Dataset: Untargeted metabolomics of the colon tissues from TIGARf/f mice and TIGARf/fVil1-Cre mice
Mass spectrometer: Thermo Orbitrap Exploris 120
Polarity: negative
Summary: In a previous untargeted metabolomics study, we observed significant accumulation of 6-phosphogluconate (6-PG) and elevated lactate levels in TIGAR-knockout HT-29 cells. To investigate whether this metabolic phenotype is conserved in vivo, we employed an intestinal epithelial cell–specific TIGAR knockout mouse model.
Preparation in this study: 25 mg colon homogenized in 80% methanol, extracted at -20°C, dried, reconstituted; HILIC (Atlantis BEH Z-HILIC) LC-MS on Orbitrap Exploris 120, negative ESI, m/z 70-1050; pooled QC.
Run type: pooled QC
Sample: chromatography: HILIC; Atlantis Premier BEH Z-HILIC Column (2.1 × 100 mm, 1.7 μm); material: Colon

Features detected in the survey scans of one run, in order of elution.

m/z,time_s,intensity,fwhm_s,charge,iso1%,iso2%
123.902,76,1.3e5,27,-,-,-
143.991,76,4.0e5,3,-,-,-
134.047,76,2.7e5,1,-,-,-
179.056,76,2.3e5,2,-,-,-
73.030,76,2.2e5,3,1,6,-
119.947,76,1.8e5,3,-,-,-
111.020,76,1.3e5,2,-,-,-
135.031,76,7.1e4,2,-,-,-
151.026,76,2.3e4,23,-,-,-
98.949,76,1.2e5,3,-,-,-
116.072,77,1.3e5,7,-,-,-
134.047,77,2.8e5,2,-,-,-
119.947,77,1.8e5,2,-,-,-
162.940,77,1.3e5,11,-,-,-
250.976,77,2.3e4,20,-,-,-
203.074,78,2.6e4,4,-,-,-
407.280,78,2.5e4,8,-,-,-
179.056,78,2.3e5,2,-,-,-
101.061,78,1.9e5,3,-,-,-
86.000,78,1.3e5,12,-,-,-
85.004,79,4.1e5,13,1,3,-
116.929,79,2.9e5,2,-,-,-
134.047,79,3.2e5,4,-,-,-
212.075,79,1.2e5,31,-,-,-
143.991,79,4.0e5,2,-,-,-
126.905,79,3.3e5,4,-,-,-
121.944,79,7.2e4,37,-,-,-
73.029,80,2.2e5,1,-,-,-
184.010,80,4.1e4,1,-,-,-
91.030,80,2.2e4,20,-,-,-
128.035,80,4.7e5,5,-,-,-
120.032,80,1.6e5,3,-,-,-
214.145,80,2.3e4,2,-,-,-
179.056,80,2.2e5,3,-,-,-
112.015,80,2.3e4,12,-,-,-
143.991,81,4.0e5,2,-,-,-
146.963,81,8.1e4,6,-,-,-
126.905,81,3.3e5,4,-,-,-
209.155,81,1.3e5,8,-,-,-
116.929,81,2.6e5,1,-,-,-
135.031,81,7.2e4,2,-,-,-
134.047,82,2.9e5,1,-,-,-
73.030,82,2.1e5,7,-,-,-
116.929,82,3.0e5,2,-,-,-
83.025,83,4.2e5,5,-,-,-
599.891,83,2.5e4,11,-,-,-
114.056,83,1.8e5,4,-,-,-
84.991,83,7.3e4,22,-,-,-
157.971,83,2.4e4,21,-,-,-
83.025,84,3.7e5,1,-,-,-
134.047,84,2.8e5,2,-,-,-
101.061,84,1.9e5,13,1,7,-
183.005,84,1.0e5,7,-,-,-
128.035,84,4.4e5,2,-,-,-
243.062,84,2.0e5,2,1,11,-
111.020,84,1.4e5,11,-,-,-
200.056,84,4.1e4,2,-,-,-
306.058,84,3.1e4,2,-,-,-
522.952,84,2.7e4,12,-,-,-
279.039,84,2.6e4,2,-,-,-
116.072,84,1.4e5,11,-,-,-
184.010,84,5.3e4,4,-,-,-
110.025,84,2.8e4,4,-,-,-
135.031,85,2.0e5,1,-,-,-
98.949,85,1.3e5,11,-,-,-
126.905,85,3.6e5,3,-,-,-
116.929,85,2.9e5,4,-,-,-
135.031,85,2.5e5,2,1,7,-
323.994,85,2.4e4,2,-,-,-
220.009,86,3.1e4,2,-,-,-
321.019,86,2.8e4,2,-,-,-
134.047,86,2.9e5,2,-,-,-
162.940,86,1.3e5,2,-,-,-
146.962,86,3.1e4,4,-,-,-
128.035,86,4.2e5,2,-,-,-
130.087,87,1.5e5,1,-,-,-
209.155,87,1.3e5,42,-,-,-
114.056,87,1.7e5,3,-,-,-
126.905,88,3.0e5,1,-,-,-
146.970,88,3.2e4,7,-,-,-
143.991,88,4.4e5,1,-,-,-
83.025,89,4.0e5,6,-,-,-
98.949,89,1.3e5,11,-,-,-
511.939,89,2.9e4,10,-,-,-
116.929,89,2.7e5,3,-,-,-
179.056,89,2.3e5,2,-,-,-
130.087,89,1.6e5,5,-,-,-
154.947,89,1.4e5,33,-,-,-
184.010,89,4.7e4,4,-,-,-
143.991,89,4.2e5,1,-,-,-
114.056,89,1.7e5,6,-,-,-
135.031,89,7.4e4,4,-,-,-
134.047,90,3.1e5,3,-,-,-
73.030,90,2.2e5,4,-,-,-
119.947,90,1.7e5,4,-,-,-
123.902,90,1.2e5,8,-,-,-
183.005,91,9.8e4,9,-,-,-
126.905,91,3.3e5,5,-,-,-
91.030,91,2.4e4,9,-,-,-
84.028,91,2.9e4,5,-,-,-
